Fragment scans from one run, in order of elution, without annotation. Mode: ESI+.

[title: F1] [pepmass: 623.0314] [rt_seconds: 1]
331.9511, int 143
393.9699, int 284
413.9762, int 172
415.9723, int 157
455.9865, int 204
475.9941, int 245
477.9894, int 419
540.0059, int 1000
558.0175, int 361
623.0327, int 925

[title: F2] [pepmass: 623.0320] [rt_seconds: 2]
331.9543, int 130
393.9695, int 266
413.9754, int 155
415.9726, int 160
455.9848, int 196
475.9922, int 256
477.9886, int 426
540.0049, int 1000
558.0170, int 343
623.0323, int 902

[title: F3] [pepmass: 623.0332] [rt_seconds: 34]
331.9496, int 120
393.9681, int 160
413.9813, int 151
415.9702, int 115
455.9886, int 140
475.9928, int 260
477.9881, int 369
540.0054, int 1000
558.0153, int 338
623.0319, int 904

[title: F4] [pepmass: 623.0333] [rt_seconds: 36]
331.9519, int 179
393.9696, int 265
413.9760, int 152
415.9708, int 189
455.9854, int 150
475.9868, int 205
477.9907, int 421
540.0045, int 1000
558.0157, int 363
623.0333, int 970

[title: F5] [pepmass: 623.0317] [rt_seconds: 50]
331.9521, int 125
393.9687, int 220
413.9767, int 148
415.9720, int 123
455.9863, int 197
475.9936, int 226
477.9886, int 386
540.0049, int 1000
558.0163, int 315
623.0328, int 869

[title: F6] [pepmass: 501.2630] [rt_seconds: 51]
141.1026, int 112
143.1199, int 395
144.1200, int 103
157.0959, int 126
163.0720, int 103
169.1003, int 165
171.1125, int 361
185.0901, int 319
260.1251, int 1000
261.1281, int 175

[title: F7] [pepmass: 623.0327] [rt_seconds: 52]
331.9527, int 135
393.9676, int 236
413.9756, int 168
415.9724, int 165
455.9862, int 214
475.9929, int 232
477.9906, int 441
540.0070, int 1000
558.0171, int 392
623.0346, int 853

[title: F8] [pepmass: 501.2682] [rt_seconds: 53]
141.1049, int 99
143.1150, int 251
157.0972, int 140
163.0747, int 121
169.0985, int 208
171.1118, int 363
172.1134, int 92
185.0916, int 285
260.1210, int 1000
261.1279, int 210

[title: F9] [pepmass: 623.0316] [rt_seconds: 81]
393.9686, int 252
413.9745, int 138
415.9723, int 135
455.9861, int 215
475.9932, int 275
477.9904, int 429
540.0058, int 1000
541.0128, int 128
558.0175, int 390
623.0320, int 901

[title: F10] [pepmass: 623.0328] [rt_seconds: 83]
393.9701, int 236
413.9758, int 157
415.9719, int 159
455.9869, int 211
475.9944, int 225
477.9882, int 410
540.0070, int 1000
541.0098, int 135
558.0159, int 300
623.0323, int 863

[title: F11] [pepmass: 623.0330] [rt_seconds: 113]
331.9505, int 132
393.9711, int 218
413.9771, int 140
415.9706, int 161
455.9872, int 211
475.9955, int 268
477.9884, int 394
540.0063, int 1000
558.0189, int 285
623.0325, int 955

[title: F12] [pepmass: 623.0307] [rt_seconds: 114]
331.9535, int 137
393.9692, int 238
413.9775, int 152
415.9716, int 150
455.9852, int 206
475.9946, int 237
477.9893, int 435
540.0058, int 998
558.0159, int 332
623.0325, int 1000

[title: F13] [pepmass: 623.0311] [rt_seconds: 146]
331.9526, int 137
393.9702, int 263
413.9742, int 173
415.9686, int 147
455.9881, int 220
475.9945, int 270
477.9894, int 397
540.0070, int 1000
558.0186, int 341
623.0334, int 986

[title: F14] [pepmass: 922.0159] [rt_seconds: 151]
279.0949, int 10
301.0734, int 136
302.0721, int 34
303.0618, int 11
304.0774, int 11
349.0053, int 12
523.2112, int 16
677.9853, int 22
789.9700, int 21
922.0154, int 1000

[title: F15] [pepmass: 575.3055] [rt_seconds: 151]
157.0955, int 181
171.1139, int 254
185.0912, int 152
191.1001, int 382
199.1057, int 434
270.1425, int 245
288.1541, int 1000
301.0720, int 514
357.1757, int 180
375.1856, int 150

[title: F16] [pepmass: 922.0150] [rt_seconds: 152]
301.0708, int 153
302.0370, int 24
302.0694, int 28
303.0593, int 10
331.0809, int 10
395.1319, int 11
435.1406, int 10
789.9578, int 22
790.0073, int 21
922.0151, int 1000

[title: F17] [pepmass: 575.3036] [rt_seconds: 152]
171.1155, int 232
185.0916, int 203
191.1028, int 660
199.1065, int 462
270.1391, int 225
288.1552, int 1000
289.1518, int 228
301.0701, int 467
357.1745, int 282
375.1835, int 246

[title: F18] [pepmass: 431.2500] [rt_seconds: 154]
102.0558, int 150
130.0824, int 102
144.0987, int 103
155.0766, int 159
157.1325, int 113
185.1631, int 619
186.1630, int 160
201.0864, int 1000
213.1577, int 346
229.1090, int 202

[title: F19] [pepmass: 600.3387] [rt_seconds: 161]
117.1035, int 162
157.0961, int 216
185.0918, int 275
211.1016, int 161
228.1309, int 708
299.1708, int 233
302.1248, int 148
302.1700, int 1000
303.1653, int 171
373.2050, int 294

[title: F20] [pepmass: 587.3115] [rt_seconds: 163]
141.1018, int 319
169.0988, int 554
191.0974, int 118
195.1133, int 140
197.1285, int 393
199.1077, int 213
215.1355, int 141
274.1392, int 1000
275.1410, int 145
288.1556, int 397

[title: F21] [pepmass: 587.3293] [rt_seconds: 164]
141.1017, int 372
169.0972, int 549
171.1143, int 157
191.1024, int 109
197.1297, int 458
199.1073, int 185
215.1378, int 134
274.1374, int 1000
275.1441, int 164
288.1570, int 286

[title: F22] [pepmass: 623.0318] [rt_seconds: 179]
331.9550, int 158
393.9683, int 221
415.9712, int 149
455.9875, int 207
475.9934, int 211
477.9904, int 419
540.0057, int 1000
541.0089, int 132
558.0164, int 316
623.0345, int 884

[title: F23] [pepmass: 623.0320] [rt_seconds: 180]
393.9701, int 250
413.9771, int 160
415.9723, int 168
455.9887, int 224
475.9943, int 259
477.9888, int 386
540.0056, int 1000
541.0110, int 147
558.0169, int 359
623.0318, int 920

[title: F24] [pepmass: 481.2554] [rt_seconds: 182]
120.0779, int 93
169.0967, int 72
181.0978, int 109
187.1129, int 79
266.1189, int 85
305.1951, int 73
317.1431, int 64
347.0518, int 64
384.2085, int 82
481.2625, int 1000

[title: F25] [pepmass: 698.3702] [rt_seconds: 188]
141.1014, int 166
169.0971, int 327
173.1302, int 67
256.1335, int 78
274.1380, int 1000
275.1390, int 141
308.1569, int 112
326.1685, int 152
379.2313, int 85
425.2397, int 62

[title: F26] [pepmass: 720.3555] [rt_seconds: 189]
216.0947, int 53
228.1335, int 74
234.1078, int 127
241.1897, int 68
587.3173, int 91
589.3169, int 51
633.2897, int 136
633.3300, int 148
634.3173, int 64
720.3557, int 1000

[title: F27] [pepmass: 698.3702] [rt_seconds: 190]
141.1022, int 272
169.0980, int 422
173.1296, int 93
256.1247, int 109
274.1389, int 1000
275.1433, int 129
308.1610, int 101
326.1701, int 159
379.2268, int 95
397.2459, int 80

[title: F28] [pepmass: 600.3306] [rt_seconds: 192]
169.0984, int 139
185.0909, int 358
187.1073, int 133
205.1181, int 293
211.1060, int 202
228.1308, int 700
299.1639, int 146
302.1686, int 1000
303.1707, int 175
373.2034, int 350

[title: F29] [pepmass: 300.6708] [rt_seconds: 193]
117.1014, int 446
139.0858, int 163
154.0961, int 162
169.0955, int 264
200.1435, int 160
211.1096, int 426
228.1341, int 1000
229.1366, int 181
256.1270, int 167
299.1533, int 171

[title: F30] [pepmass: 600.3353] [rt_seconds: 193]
157.0969, int 171
169.0964, int 156
185.0924, int 374
205.1165, int 220
211.1090, int 152
228.1346, int 644
299.1719, int 204
302.1688, int 1000
303.1706, int 200
373.2050, int 289

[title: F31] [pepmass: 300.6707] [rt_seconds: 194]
117.1074, int 194
155.0810, int 225
157.0938, int 139
169.0995, int 150
182.0947, int 188
200.1054, int 129
205.1182, int 135
211.1035, int 249
228.1348, int 1000
256.1282, int 139

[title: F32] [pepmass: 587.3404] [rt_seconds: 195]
141.1021, int 449
169.0971, int 685
177.0884, int 98
187.1435, int 112
197.1275, int 444
215.1379, int 198
256.1300, int 120
274.1386, int 1000
275.1385, int 131
296.1923, int 140

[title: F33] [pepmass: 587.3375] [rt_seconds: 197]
141.1016, int 215
169.0993, int 507
197.1294, int 433
215.1382, int 148
256.1307, int 146
261.1462, int 296
274.1391, int 1000
275.1369, int 131
280.1707, int 150
308.1620, int 127

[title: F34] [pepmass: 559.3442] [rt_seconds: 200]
117.1055, int 135
199.1788, int 1000
200.1760, int 125
211.1092, int 233
216.0990, int 371
217.0830, int 323
227.1721, int 733
228.1275, int 356
228.1832, int 167
234.0990, int 254

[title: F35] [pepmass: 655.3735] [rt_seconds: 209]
129.0650, int 130
197.1649, int 867
213.1595, int 164
225.1570, int 1000
226.1640, int 133
300.1539, int 231
354.1456, int 153
354.2003, int 735
355.2067, int 223
425.2388, int 414

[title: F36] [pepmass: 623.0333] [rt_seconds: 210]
393.9713, int 227
413.9766, int 174
415.9695, int 142
455.9863, int 195
475.9947, int 211
477.9881, int 393
540.0063, int 1000
541.0067, int 119
558.0152, int 383
623.0330, int 866

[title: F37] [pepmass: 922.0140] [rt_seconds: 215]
201.1248, int 17
261.0019, int 20
394.1372, int 17
411.1443, int 58
412.1264, int 19
587.1747, int 71
588.1086, int 19
789.9380, int 18
789.9995, int 25
922.0183, int 1000

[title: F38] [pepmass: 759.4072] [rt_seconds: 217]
199.1810, int 52
227.1726, int 68
245.0937, int 193
265.1196, int 109
298.1730, int 132
362.1725, int 1000
363.1756, int 190
364.1734, int 53
398.2381, int 53
759.4003, int 138

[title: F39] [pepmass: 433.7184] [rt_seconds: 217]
115.0868, int 315
120.0817, int 183
129.1039, int 129
136.0718, int 88
185.1656, int 1000
186.1649, int 263
213.1596, int 405
214.1651, int 120
219.1325, int 310
220.1334, int 97

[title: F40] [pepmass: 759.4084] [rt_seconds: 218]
199.1802, int 77
227.1753, int 79
245.0954, int 251
265.1202, int 102
298.1768, int 152
362.1732, int 1000
363.1756, int 166
364.1687, int 65
398.2419, int 47
759.4127, int 100

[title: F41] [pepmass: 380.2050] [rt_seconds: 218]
183.1137, int 189
199.1089, int 484
199.1819, int 1000
201.1253, int 320
227.1775, int 394
229.1204, int 305
245.0933, int 477
285.1363, int 229
298.1742, int 524
362.1720, int 450

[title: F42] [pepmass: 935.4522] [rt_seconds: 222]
136.0726, int 53
195.1091, int 52
263.1418, int 105
332.1424, int 89
429.1968, int 336
430.1953, int 83
526.2488, int 1000
527.2509, int 281
528.2581, int 91
673.3184, int 102

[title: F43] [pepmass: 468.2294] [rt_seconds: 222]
120.0796, int 323
136.0755, int 1000
148.0585, int 316
195.1106, int 214
235.0944, int 416
235.1438, int 595
263.1392, int 396
332.1430, int 308
410.2083, int 199
429.1984, int 400

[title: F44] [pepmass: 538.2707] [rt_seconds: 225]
136.0737, int 229
148.0035, int 555
484.2299, int 576
485.2416, int 223
502.2492, int 212
518.2427, int 231
520.2537, int 1000
521.2605, int 524
522.2545, int 218
538.2687, int 524

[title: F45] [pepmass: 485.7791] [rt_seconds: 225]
157.1344, int 651
159.1145, int 608
185.0965, int 488
185.1260, int 1000
187.1064, int 492
205.1188, int 777
228.1339, int 273
302.1690, int 690
315.1677, int 305
353.2213, int 271

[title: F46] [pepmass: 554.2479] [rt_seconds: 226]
484.2345, int 68
500.2111, int 92
518.2267, int 152
520.2559, int 93
534.2315, int 76
536.2351, int 184
537.2390, int 63
538.2606, int 76
552.2382, int 91
554.2452, int 1000

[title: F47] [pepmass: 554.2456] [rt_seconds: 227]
500.2096, int 26
516.1844, int 16
518.2240, int 61
519.2273, int 15
520.2611, int 17
536.2364, int 86
537.2386, int 23
538.2437, int 25
552.2444, int 18
554.2446, int 1000

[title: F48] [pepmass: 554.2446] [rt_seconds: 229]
484.2366, int 23
500.2158, int 26
502.2466, int 22
518.2267, int 60
520.2549, int 51
536.2370, int 113
537.2418, int 34
538.2651, int 68
539.2689, int 21
554.2451, int 1000

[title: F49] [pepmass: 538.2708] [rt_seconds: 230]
148.0034, int 404
484.2376, int 578
485.2396, int 252
500.2158, int 276
502.2504, int 464
518.2238, int 210
520.2563, int 1000
521.2595, int 394
536.2369, int 249
538.2636, int 484

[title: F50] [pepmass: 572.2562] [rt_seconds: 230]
516.1899, int 396
517.1826, int 146
534.1957, int 306
535.1985, int 124
536.2363, int 168
552.2173, int 231
554.2453, int 698
555.2498, int 216
570.2379, int 248
572.2571, int 1000

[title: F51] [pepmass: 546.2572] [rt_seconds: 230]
484.2384, int 424
485.2344, int 329
502.2476, int 473
518.2210, int 338
520.2598, int 836
521.2579, int 412
536.2322, int 390
538.2651, int 1000
539.2615, int 339
546.2599, int 400

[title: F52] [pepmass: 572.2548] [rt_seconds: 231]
516.1943, int 63
518.2387, int 47
534.2101, int 76
536.2463, int 62
552.2291, int 432
553.2358, int 150
554.2477, int 130
555.2502, int 54
570.2396, int 1000

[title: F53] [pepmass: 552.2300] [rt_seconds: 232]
500.2215, int 33
516.2045, int 30
518.2314, int 84
534.2192, int 111
535.2234, int 50
536.2396, int 151
537.2400, int 48
544.2312, int 18
550.2137, int 21
552.2294, int 1000

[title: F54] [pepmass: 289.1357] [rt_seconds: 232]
109.1030, int 248
145.1039, int 219
166.0004, int 203
184.0144, int 1000
185.0173, int 202
199.9888, int 628
217.9999, int 361
260.1236, int 210
266.0517, int 262
287.0847, int 361

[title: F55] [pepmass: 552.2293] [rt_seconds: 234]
508.2547, int 328
509.2679, int 345
510.2541, int 182
518.2222, int 124
526.2617, int 97
527.2607, int 116
534.2139, int 107
536.2311, int 324
537.2404, int 104
552.2291, int 1000

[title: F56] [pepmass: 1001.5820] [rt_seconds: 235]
337.2488, int 140
450.2661, int 130
462.2656, int 1000
463.2695, int 282
464.2688, int 91
480.2754, int 511
481.2802, int 159
498.2873, int 255
499.2892, int 71
516.2967, int 81

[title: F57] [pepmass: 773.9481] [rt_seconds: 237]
337.2511, int 66
462.2655, int 381
463.2697, int 116
480.2761, int 1000
481.2791, int 298
482.2772, int 94
498.2867, int 203
499.2891, int 61
516.2976, int 84

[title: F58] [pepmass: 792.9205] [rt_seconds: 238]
337.2515, int 45
462.2651, int 157
463.2715, int 47
480.2758, int 1000
481.2804, int 303
482.2778, int 87
498.2850, int 59
518.2258, int 56

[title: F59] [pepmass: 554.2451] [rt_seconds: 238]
163.9671, int 10
181.9794, int 9
199.9892, int 50
218.0032, int 19
518.2261, int 53
519.2292, int 16
536.2348, int 202
537.2396, int 58
538.2423, int 18
554.2448, int 1000

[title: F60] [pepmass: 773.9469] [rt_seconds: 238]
462.2662, int 111
480.2758, int 1000
481.2793, int 292
482.2776, int 89
498.2872, int 138
516.2962, int 58

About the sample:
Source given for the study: animalia
Instrument: maXis
Preparation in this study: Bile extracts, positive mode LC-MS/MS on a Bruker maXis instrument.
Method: positive mode LC-MS/MS, maXis
Material: bile
Data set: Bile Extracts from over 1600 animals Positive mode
